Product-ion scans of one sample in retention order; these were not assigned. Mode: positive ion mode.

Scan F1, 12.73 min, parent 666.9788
- 50-100%: 666.981
- 15-50%: 158.970; 221.019; 294.951; 380.259; 431.296; 473.678; 496.350; 554.413; 612.932
- 0-15%: 103.081; 134.088; 197.141; 382.242; 424.288; 425.962; 439.289; 461.103; 474.358; 482.332; 546.401; 554.905; 609.776; 627.204; 641.937; 642.934

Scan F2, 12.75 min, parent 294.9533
- 50-100%: 115.970; 117.965
- 15-50%: 118.965; 119.962; 143.965; 158.976; 254.300
- 0-15%: 76.940; 90.980; 94.080; 97.069; 114.962; 116.981; 133.978; 135.974; 143.091; 147.000; 150.968; 193.118; 195.999; 211.957; 213.954; 227.147; 227.269; 247.977; 249.973; 252.307; 254.155

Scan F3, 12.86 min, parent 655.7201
- 50-100%: 655.717
- 15-50%: 118.101; 163.003; 172.012; 216.979; 250.186; 267.180; 293.161; 315.199; 330.211; 389.268; 402.986; 429.792; 431.798; 448.973; 483.322; 503.350; 518.350; 533.374; 562.377; 567.899; 576.401; 582.416; 589.422; 611.936; 643.058; 648.960; 652.159

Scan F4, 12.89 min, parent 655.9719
- 50-100%: 655.967
- 15-50%: 333.892; 335.784; 415.948; 417.778; 511.348; 511.842; 525.374; 582.424; 594.773
- 0-15%: 337.213; 359.194; 373.235; 406.936; 416.289; 424.780; 437.822; 496.341; 519.376; 542.712; 569.905; 592.424; 604.138; 614.625; 627.456; 634.427; 652.968; 654.401

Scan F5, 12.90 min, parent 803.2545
- 50-100%: 803.258
- 0-15%: 157.115; 175.140; 186.131; 226.969; 371.260; 380.253; 380.762; 389.269; 400.286; 405.906; 409.291; 423.208; 437.298; 447.310; 467.323; 467.836; 525.376; 554.400; 736.275; 738.531; 751.037; 758.563; 762.285; 772.796; 783.936; 784.226; 784.393

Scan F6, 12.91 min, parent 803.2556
- 50-100%: 803.256
- 0-15%: 99.085; 157.110; 186.138; 233.185; 244.182; 287.199; 331.232; 379.758; 407.891; 409.288; 438.817; 439.196; 466.312; 467.340; 467.842; 496.347; 525.374; 554.392; 574.909; 612.424; 613.458; 641.578; 679.503; 751.037; 756.555; 783.898; 785.574

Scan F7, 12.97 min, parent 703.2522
- 50-100%: 703.250
- 15-50%: 103.082; 144.086; 158.975; 526.381; 536.693; 591.408; 666.976; 700.171
- 0-15%: 221.014; 225.151; 232.992; 366.753; 367.134; 397.276; 427.295; 435.973; 438.301; 460.815; 468.460; 480.838; 512.341; 533.379; 605.922; 669.483; 689.815; 700.008; 701.255

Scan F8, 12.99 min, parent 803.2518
- 50-100%: 803.251
- 15-50%: 467.329
- 0-15%: 117.094; 157.108; 158.973; 214.150; 215.158; 273.200; 313.209; 321.209; 389.272; 409.282; 439.345; 447.303; 466.319; 467.822; 496.346; 496.841; 554.399; 555.408; 612.453; 632.469; 679.506; 703.277; 703.735; 729.030; 798.585; 800.862

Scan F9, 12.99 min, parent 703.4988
- 50-100%: 703.506
- 15-50%: 158.970; 172.109; 352.873; 353.239; 357.894; 380.269; 396.757; 440.308; 454.792; 469.984; 499.014; 499.148; 513.025; 565.087; 566.066; 662.531; 699.481
- 0-15%: 133.088; 151.094; 256.077; 425.948; 435.271; 461.306; 483.321; 555.399; 670.460; 673.996

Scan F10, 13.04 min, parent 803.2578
- 50-100%: 803.256
- 0-15%: 99.085; 118.097; 186.134; 244.178; 321.706; 322.218; 380.259; 408.282; 409.788; 438.312; 447.324; 459.818; 467.326; 467.836; 496.357; 525.367; 525.873; 554.879; 585.328; 679.504; 696.772; 703.516; 743.017; 762.042; 764.730; 786.566; 801.757

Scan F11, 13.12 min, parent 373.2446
- 50-100%: 327.240
- 15-50%: 325.221; 371.233
- 0-15%: 151.049; 153.093; 163.004; 175.154; 201.117; 207.009; 217.085; 226.165; 237.007; 238.027; 244.129; 266.204; 270.137; 272.061; 283.180; 286.176; 287.165; 303.113; 317.746; 326.261; 328.199; 329.251; 361.077; 371.268; 371.298

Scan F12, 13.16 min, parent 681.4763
- 50-100%: 681.472
- 15-50%: 158.965; 199.003; 207.033; 244.195; 251.021; 303.199; 315.202; 323.049; 326.819; 335.235; 411.270; 416.934; 436.301; 439.304; 482.331; 497.812; 510.282; 516.683; 518.352; 519.353; 547.375; 549.386; 550.715; 576.400; 585.394; 611.464; 671.479

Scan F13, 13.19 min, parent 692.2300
- 50-100%: 692.233
- 15-50%: 99.083; 467.308
- 0-15%: 151.086; 157.105; 157.127; 158.976; 186.127; 193.014; 243.165; 354.991; 371.245; 395.761; 409.301; 410.771; 429.302; 435.301; 437.785; 483.156; 496.351; 516.846; 547.045; 547.882; 599.401; 606.900; 656.710; 677.813

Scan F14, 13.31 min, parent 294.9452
- 50-100%: 115.968; 117.961
- 15-50%: 119.955; 133.978; 211.950
- 0-15%: 78.930; 90.978; 104.019; 115.890; 116.974; 118.971; 125.968; 127.080; 160.991; 172.093; 181.028; 182.011; 190.108; 205.104; 213.960; 214.115; 216.100; 229.965; 252.276; 255.148; 264.062; 279.147; 293.183

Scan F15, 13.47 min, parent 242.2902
- 50-100%: 100.114; 142.162; 242.289
- 15-50%: 89.002; 116.977; 119.068; 173.098; 184.209; 186.226; 187.223
- 0-15%: 84.997; 99.864; 101.115; 126.970; 128.140; 130.160; 133.965; 143.160; 157.858; 162.077; 162.997; 182.103; 187.118; 192.878; 210.884; 212.072; 226.249; 230.881

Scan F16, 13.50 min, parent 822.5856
- 50-100%: 822.589
- 15-50%: 247.834; 429.291; 467.312
- 0-15%: 70.028; 99.077; 228.059; 248.175; 273.203; 284.182; 302.256; 349.265; 438.297; 449.319; 467.347; 467.822; 478.066; 497.342; 516.982; 525.246; 556.393; 583.913; 613.919; 671.469; 683.317; 771.696; 792.343; 796.147

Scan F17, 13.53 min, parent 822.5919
- 50-100%: 822.590
- 0-15%: 115.081; 117.094; 184.901; 233.188; 238.881; 273.201; 275.166; 342.216; 357.185; 380.262; 389.285; 408.963; 409.763; 438.304; 451.154; 466.835; 496.341; 496.380; 525.350; 526.371; 553.877; 555.389; 728.990; 759.040; 779.024; 797.302; 817.213

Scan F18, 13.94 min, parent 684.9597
- 50-100%: 684.967
- 0-15%: 175.001; 213.005; 269.063; 307.061; 316.223; 388.229; 405.242; 409.263; 415.937; 421.267; 425.257; 425.925; 433.342; 444.290; 446.280; 466.297; 489.830; 497.985; 499.317; 504.330; 532.684; 562.396; 569.355; 592.899; 612.918; 634.914; 661.648

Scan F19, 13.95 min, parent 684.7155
- 50-100%: 684.712
- 15-50%: 158.963; 187.125; 267.881; 345.366; 388.241; 438.281; 467.301; 611.407
- 0-15%: 97.066; 176.918; 177.008; 184.977; 213.020; 315.181; 360.203; 380.239; 380.741; 395.762; 415.119; 424.778; 469.318; 504.334; 518.828; 562.345; 633.268; 648.430; 651.537

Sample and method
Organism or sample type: Mus musculus
Acquired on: maXis
Material: feces
Method: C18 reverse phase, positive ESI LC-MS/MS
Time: day after treatment: d17
Treatment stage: Post-treatment
Treatment: 6SL in drinking water
Tags: Metabolomics
